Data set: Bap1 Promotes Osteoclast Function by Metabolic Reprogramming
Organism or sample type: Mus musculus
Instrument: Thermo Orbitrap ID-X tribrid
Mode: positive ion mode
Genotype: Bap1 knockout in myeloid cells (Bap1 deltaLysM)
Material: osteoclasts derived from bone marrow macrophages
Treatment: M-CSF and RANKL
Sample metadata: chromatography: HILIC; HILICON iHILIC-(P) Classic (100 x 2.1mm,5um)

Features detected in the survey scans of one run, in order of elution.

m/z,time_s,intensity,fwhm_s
458.081,381,2.5e4,7
284.149,381,1.9e4,9
699.794,381,1.8e4,7
308.064,381,1.7e4,7
195.138,381,7.7e3,25
184.070,383,1.6e5,11
508.109,383,8.9e4,11
400.075,383,8.6e4,9
76.039,383,7.9e4,11
430.086,383,6.7e4,9
206.055,383,6.7e4,14
345.106,383,6.1e4,9
395.161,383,4.6e4,14
185.070,383,3.9e4,14
266.123,383,2.5e4,11
101.060,383,2.5e4,11
286.151,383,2.2e4,9
239.149,383,1.3e4,40
167.081,383,9.4e3,13
118.086,385,1.2e5,11
271.104,385,9.9e4,9
347.025,385,6.2e4,11
649.079,385,6.2e4,9
231.098,385,5.4e4,16
213.016,385,3.6e4,11
120.066,385,3.3e4,18
170.118,385,3.3e4,341
323.145,385,3.0e4,11
116.107,385,2.3e4,20
290.269,385,2.2e4,106
342.070,385,2.0e4,7
151.087,385,2.0e4,25
425.044,385,1.7e4,11
112.087,385,1.5e4,31
227.066,385,1.5e4,7
412.113,385,1.5e4,9
141.091,385,8.1e3,16
388.230,386,4.2e4,11
304.162,386,4.2e4,11
188.055,386,2.8e4,9
